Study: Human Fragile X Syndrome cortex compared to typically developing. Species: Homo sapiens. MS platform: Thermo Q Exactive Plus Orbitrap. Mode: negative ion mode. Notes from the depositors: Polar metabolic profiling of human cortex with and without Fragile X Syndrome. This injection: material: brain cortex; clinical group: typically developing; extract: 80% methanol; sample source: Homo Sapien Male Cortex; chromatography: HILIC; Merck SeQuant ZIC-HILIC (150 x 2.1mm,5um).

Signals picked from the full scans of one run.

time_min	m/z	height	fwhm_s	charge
7.91	88.039	3.1e6	6	-
7.91	247.040	2.3e6	16	1
7.91	209.066	1.4e6	19	1
7.91	130.061	7.6e5	6	-
7.91	101.023	5.3e5	11	-
7.91	308.099	6.1e6	13	1
7.93	160.841	9.8e5	16	-
7.93	119.034	8.3e5	10	-
7.96	275.054	2.0e6	16	-
7.96	427.126	4.8e5	13	-
7.96	146.045	4.4e5	13	-
7.98	89.023	1.2e7	7	-
8.00	118.050	5.7e6	13	1
8.00	173.008	2.2e6	33	1
8.00	106.040	8.8e5	6	-
8.00	277.051	6.4e5	16	1
8.00	74.023	6.0e5	16	-
8.00	239.077	4.0e5	17	-
8.01	292.073	9.4e5	16	-
8.03	154.061	2.1e7	14	1
8.03	226.996	5.3e6	25	-
8.03	228.993	1.9e6	24	-
8.03	242.080	1.8e6	16	1
8.03	215.032	8.7e5	14	1
8.03	99.007	8.5e5	23	-
8.03	226.012	6.0e5	22	1
8.03	197.021	5.9e5	21	-
8.05	88.039	2.5e7	9	-
8.05	171.006	2.4e6	20	1
8.05	256.096	7.4e5	19	1
8.05	93.044	4.8e5	11	-
8.05	111.008	4.1e5	24	-
8.06	346.056	2.3e6	24	1
8.06	318.096	7.3e5	20	-
8.08	197.807	3.7e6	6	-
8.08	162.838	3.1e6	6	-
8.08	195.810	2.8e6	6	-
8.08	199.804	1.8e6	6	-
8.08	164.835	1.0e6	6	-
8.08	230.013	8.0e5	17	1
8.08	231.098	7.0e5	23	-
8.08	166.038	4.5e5	13	-
8.10	202.071	1.6e6	16	1
8.10	116.071	1.1e6	13	-
8.12	208.985	9.2e5	23	-
8.13	387.165	1.1e6	13	1
8.15	89.023	1.1e7	6	-
8.17	165.040	5.2e6	17	1
8.19	89.023	1.3e7	6	-
8.19	130.061	9.6e6	17	1
8.19	142.998	2.6e6	27	1
8.19	116.070	1.2e6	6	-
8.22	93.033	1.3e6	23	-
8.22	102.055	4.9e5	19	-
8.22	124.006	4.7e5	4	-
8.24	218.067	6.1e6	21	1
8.24	283.114	7.6e5	11	1
8.24	211.082	5.3e5	28	1
8.27	88.039	3.4e7	10	-
8.27	89.023	1.4e7	13	-
8.27	112.050	3.0e6	17	-
8.27	109.039	5.4e5	7	-
8.29	144.066	7.6e5	6	-
8.29	298.113	6.2e5	10	1
8.31	106.040	1.2e6	10	-
8.31	145.066	5.3e5	18	-
8.34	127.050	8.9e6	17	1
8.34	299.025	9.2e5	13	-
8.34	383.100	4.9e5	13	-
8.34	415.127	6.1e5	11	1
8.36	145.061	8.0e7	16	1
8.36	195.050	5.3e7	13	1
8.36	88.039	1.1e7	6	-
8.36	128.034	7.3e6	18	-
8.36	146.064	4.6e6	16	1
8.36	294.029	1.2e6	14	-
8.36	170.045	9.5e5	17	-
8.36	126.002	7.8e5	6	-
8.36	129.018	7.6e5	10	-
8.36	146.058	6.6e5	16	-
8.36	377.002	4.5e5	11	-
8.36	399.095	2.3e6	8	1
8.36	398.099	6.0e5	10	-
8.36	313.113	5.2e5	11	1
8.38	188.056	2.7e7	18	1
8.38	115.002	6.7e5	4	-
8.41	116.070	1.2e6	7	-
8.41	157.122	8.7e5	136	-
8.41	102.055	8.5e5	6	-
8.41	167.043	6.1e5	17	-
8.43	76.969	8.4e5	17	-
8.43	271.004	7.7e5	19	-
8.43	682.129	6.7e5	25	1
8.43	99.044	4.3e5	20	-
8.45	89.023	1.5e7	4	-
8.45	161.045	4.3e6	21	1
8.45	106.040	1.6e6	6	-
8.45	93.033	1.3e6	13	-
8.45	200.056	1.1e6	27	-
8.45	131.045	1.1e6	16	-
8.46	379.069	2.7e6	11	1
8.48	124.006	3.6e7	20	1
8.48	87.007	1.9e6	8	-
8.48	79.956	1.1e6	18	-
8.48	378.073	6.9e5	12	-
8.48	175.016	5.4e5	9	-
8.48	121.028	4.6e5	92	-
8.50	300.040	1.2e6	11	1
8.50	76.969	8.6e5	4	-
8.50	174.016	8.0e5	20	-
8.50	371.083	4.0e5	11	1
8.52	175.024	7.7e7	16	1
8.52	359.043	4.2e6	10	1
8.52	115.002	3.7e6	16	-
8.52	358.047	1.1e6	10	-
8.52	249.022	5.7e5	16	-
8.52	78.958	4.5e5	6	-
8.52	351.057	4.4e5	9	1
8.57	93.033	1.5e6	13	-
8.60	76.969	9.0e5	9	-
8.60	174.031	5.3e5	10	-
8.62	157.122	8.6e5	6	-
8.62	350.073	8.0e5	10	1
8.64	112.050	1.4e6	6	-
8.67	107.035	5.6e5	7	-
8.69	88.039	5.7e6	10	-
8.69	94.979	2.4e6	17	-
8.69	174.032	1.3e6	10	-
8.69	431.091	1.2e6	23	-
8.71	116.070	1.2e6	20	-
8.71	78.958	1.0e6	11	-
8.74	112.039	2.0e6	14	-
8.74	104.034	1.3e6	10	-
8.76	306.077	8.4e6	21	1
8.76	130.086	2.8e6	137	-
8.76	157.122	8.5e5	25	-
8.76	174.063	4.3e5	6	-
8.78	174.032	1.9e6	13	-
8.81	104.034	1.7e6	4	-
8.81	168.027	6.1e5	28	-
8.83	146.050	4.9e5	16	-
8.83	103.058	4.6e5	24	-
8.86	214.048	1.2e7	20	1
8.86	78.958	1.4e6	6	-
8.86	96.968	6.6e5	25	-
8.86	110.984	6.3e5	21	-
8.88	174.040	3.5e8	25	1
8.88	146.045	7.3e7	24	1
8.88	102.055	1.0e7	25	-
8.88	114.018	7.3e6	25	-
8.88	115.002	3.2e6	10	1
8.88	112.039	2.4e6	7	-
8.88	131.053	1.5e6	18	-
8.88	175.037	1.4e6	25	1
8.88	182.058	5.7e5	24	-
8.90	128.034	1.4e7	25	-
8.90	74.023	1.2e6	13	-
8.93	130.050	2.4e7	25	-
8.93	156.029	4.1e6	25	-
8.93	174.032	2.2e6	10	-
8.93	106.040	1.0e6	7	-
8.93	174.114	6.3e5	18	-
8.93	371.071	4.9e5	21	-
8.95	129.038	7.7e5	24	-
8.97	89.023	1.3e7	10	-
8.97	88.039	9.5e6	11	1
8.97	74.023	1.0e6	8	-
8.97	174.062	6.4e5	6	-
8.97	174.116	5.4e5	6	-
8.97	174.053	4.6e5	16	-
9.00	115.002	2.8e6	6	-
9.02	174.052	6.4e5	16	-
9.02	300.049	5.2e5	21	1
9.04	131.081	1.2e6	17	-
9.04	174.087	6.1e5	14	-
9.07	133.032	1.2e6	16	-
9.09	239.115	6.1e6	18	1
9.09	426.023	1.2e6	20	1
9.11	186.040	4.9e5	17	-
9.14	132.029	2.5e7	21	-
9.14	171.006	5.9e6	17	1
9.14	112.039	1.3e6	4	-
9.14	93.033	1.3e6	10	-
9.14	116.070	1.1e6	10	-
9.14	157.122	8.2e5	17	-
9.14	78.958	7.9e5	10	-
9.14	129.018	4.8e5	10	-
9.16	89.023	1.2e7	9	-
9.19	133.032	1.2e6	9	-
9.19	76.969	8.4e5	10	-
9.21	287.050	4.5e5	11	1
9.21	273.038	3.0e6	17	1
9.23	106.040	1.0e6	6	-
9.23	613.141	4.0e5	22	1
9.26	606.075	1.3e6	20	1
9.31	89.023	9.1e6	10	-
9.31	94.979	2.3e6	34	-
9.31	73.028	1.1e6	13	-
9.33	117.018	9.8e6	19	1
9.33	76.969	8.9e5	7	-
9.35	147.029	4.7e6	16	1
9.36	233.078	4.2e5	21	1
9.38	129.018	1.5e6	17	-
9.40	89.023	8.4e6	6	-
9.40	78.958	1.9e6	7	-
9.40	76.969	8.9e5	12	-
9.43	258.039	9.1e5	17	1
9.45	96.968	2.6e6	6	-
9.48	78.958	5.4e6	4	-
9.48	191.019	8.0e5	25	1
9.48	239.016	1.8e6	15	1
9.52	89.023	9.6e6	7	-
9.53	229.012	5.2e5	14	1
9.57	96.968	2.1e7	4	-
9.57	78.958	1.5e7	6	-
9.57	140.011	3.5e6	16	1
9.60	237.988	4.5e5	16	-
9.64	106.040	1.2e6	6	-
9.64	112.050	1.1e6	4	-
9.64	115.002	4.5e5	6	-
9.64	107.035	4.0e5	6	-
9.67	78.958	2.9e7	12	-
9.67	116.071	9.6e5	23	-
9.67	76.969	6.8e5	12	-
9.72	96.968	4.4e7	10	1
9.72	194.946	1.9e7	23	1
9.72	89.023	9.9e6	6	-
9.72	292.924	1.6e6	22	-
9.72	112.050	1.0e6	9	-
9.74	176.935	1.8e7	23	-
9.74	414.846	3.9e6	13	1
9.74	158.924	2.0e6	23	-
9.74	93.033	1.3e6	29	-
9.74	216.928	5.1e5	32	-
9.77	512.823	1.3e6	14	1
9.77	116.070	8.8e5	7	-
9.77	314.906	4.3e5	26	-
9.79	89.023	1.0e7	9	-
9.81	78.958	2.6e7	6	-
9.81	319.037	5.5e5	22	1
9.84	221.060	6.9e6	22	1
9.86	157.122	9.5e5	35	-
9.86	116.070	8.8e5	6	-
9.88	112.050	1.0e6	9	-
9.88	102.055	5.1e5	7	-
9.89	445.053	5.7e5	17	1
9.91	133.013	2.0e7	21	1
9.93	115.002	2.6e6	21	-
9.93	334.880	8.9e5	26	1
9.93	180.059	8.3e5	7	-
9.96	78.958	1.3e7	13	-
9.96	106.040	1.1e6	7	-
9.96	76.969	7.2e5	9	-
9.96	107.035	4.7e5	6	-
9.96	333.059	8.0e6	14	1
9.98	254.913	2.1e6	7	-
9.98	236.902	1.9e6	7	-
9.98	116.070	9.4e5	7	-
9.98	565.048	1.1e6	10	1
9.98	560.141	5.9e5	9	1
10.00	96.968	2.0e7	14	-
10.00	289.033	2.4e6	11	1
10.03	277.033	4.6e6	11	1
10.03	321.063	3.1e6	10	1
10.03	174.946	3.1e6	11	-
10.03	272.000	2.1e6	11	1
10.03	320.067	9.5e5	9	-
10.03	285.019	8.8e5	8	1
10.03	395.064	5.9e5	9	1
10.03	234.913	5.1e5	10	-
10.03	193.035	4.4e5	14	-
10.05	112.050	1.0e6	6	-
10.05	87.007	7.1e5	11	-
10.10	179.055	2.9e7	16	1
10.10	161.045	2.6e6	17	1
10.10	203.067	2.3e6	11	1
10.10	366.109	2.0e6	10	-
10.10	132.029	1.1e6	16	-
10.10	306.077	7.8e5	16	-
10.10	317.099	4.1e5	17	1
10.10	367.105	7.5e6	10	1
10.10	359.120	1.8e6	10	1
10.12	146.045	1.9e6	17	1
10.12	76.969	6.9e5	9	-
10.12	145.061	5.8e5	7	-
10.15	102.055	8.0e5	7	-
10.15	154.061	8.0e5	11	1
10.15	283.030	6.8e5	10	-
10.15	215.032	4.0e5	9	-
10.17	89.023	9.5e6	13	-
10.17	78.958	5.2e6	7	-
10.17	189.051	3.7e6	13	1
10.17	128.034	1.6e6	32	1
10.17	88.039	8.8e5	85	-
10.17	361.007	4.0e5	13	1
10.22	174.040	4.7e6	6	1
10.22	106.040	1.2e6	10	-
10.24	303.084	2.4e7	27	1
10.24	285.073	1.7e7	27	1
10.24	135.029	2.4e6	31	1
10.26	89.023	7.1e6	7	-
10.26	362.051	9.6e5	19	1
10.26	426.084	4.9e5	21	-
10.34	425.081	3.2e6	21	-
10.36	102.055	6.3e5	7	-
10.38	401.060	1.6e6	17	1
10.38	112.050	1.1e6	12	1
10.38	116.071	9.6e5	148	-
10.38	607.175	6.7e5	12	1
10.41	89.023	1.0e7	10	1
10.48	275.089	7.4e5	26	1
10.48	125.023	4.0e5	36	1
10.50	205.035	2.4e6	30	1
10.53	78.958	1.4e6	4	-
10.58	289.068	1.3e6	14	1
10.58	271.057	9.9e5	14	1
10.63	209.030	5.7e5	19	1
10.65	259.022	2.3e6	36	1
10.67	133.013	5.1e5	4	-
10.75	89.023	7.2e6	12	-
10.75	96.968	1.4e6	23	-
10.77	133.013	5.8e5	6	-
10.78	611.145	6.5e5	19	-
10.82	130.086	1.6e6	34	-
10.82	236.023	1.3e6	16	1
10.87	243.062	5.9e5	18	1
10.89	261.073	9.6e5	19	1
10.94	89.023	7.6e6	4	-
10.94	88.039	6.1e5	13	1
10.95	229.046	7.6e5	16	1
10.97	247.057	1.1e6	18	-
10.99	133.013	9.4e5	20	-
11.01	89.023	6.9e6	7	-
11.01	96.959	3.3e6	7	-
11.06	106.040	9.8e5	12	1
11.06	107.035	4.6e5	4	-
11.09	442.017	9.3e5	19	1
11.16	96.959	8.1e6	6	-
11.19	89.023	7.1e6	12	-
11.21	194.927	9.4e5	12	-
11.21	174.937	4.6e5	20	-
11.23	191.019	1.1e7	22	1
11.23	96.959	8.1e6	10	-
11.23	94.979	2.2e6	55	-
11.23	111.008	1.4e6	22	1
11.23	216.909	5.8e5	16	-
11.23	173.008	4.6e5	20	1
11.26	138.970	7.8e5	18	-
11.31	78.958	6.4e5	4	-
11.33	89.023	7.1e6	7	-
11.33	205.035	1.2e6	16	1
11.36	130.086	1.6e6	6	-
11.36	112.050	1.1e6	106	-
11.36	88.039	6.4e5	29	1
11.36	102.055	5.6e5	86	-
11.45	89.023	7.0e6	9	-
11.48	131.081	1.2e6	7	-
11.48	106.040	9.4e5	20	-
11.62	89.023	6.5e6	19	-
11.67	89.023	6.3e6	6	-
11.67	78.958	6.2e5	17	-
11.77	130.086	1.7e6	42	1
11.79	94.979	2.1e6	12	-
11.79	106.040	7.9e5	13	-
11.96	96.968	7.0e5	6	-
11.99	89.023	6.7e6	7	-
11.99	88.039	5.9e5	7	-
12.02	237.007	5.9e5	16	-
12.03	78.958	5.5e5	10	-
12.08	89.023	6.6e6	13	-
12.11	96.968	6.5e5	16	-
12.33	89.023	6.6e6	9	-
12.33	94.979	2.2e6	26	-
12.40	78.958	4.6e5	13	-
12.45	89.023	5.8e6	10	-
12.52	106.040	1.3e6	16	-
12.52	107.035	5.6e5	7	-
12.55	230.151	1.1e6	22	1
12.55	96.968	5.2e5	41	-
12.57	88.039	5.8e5	32	1
12.57	128.034	5.2e5	39	1
12.57	102.055	5.1e5	12	-
12.59	89.023	6.1e6	9	-
12.59	130.086	1.5e6	35	-
12.59	112.050	1.0e6	14	-
12.59	342.044	7.1e5	18	1
12.62	145.097	9.5e6	20	1
12.62	320.063	8.4e6	15	1
12.62	302.052	6.3e6	14	1
12.62	240.051	1.8e6	15	1
12.62	110.024	6.4e5	10	-
12.62	146.101	6.0e5	20	1
12.76	319.064	5.8e5	27	-
12.79	89.023	5.9e6	9	-
12.81	94.979	2.3e6	26	-
12.88	102.055	5.7e5	26	1
12.96	89.023	6.7e6	10	-
12.98	94.979	2.4e6	10	-
13.00	130.086	1.4e6	46	-
13.00	112.050	1.1e6	30	-
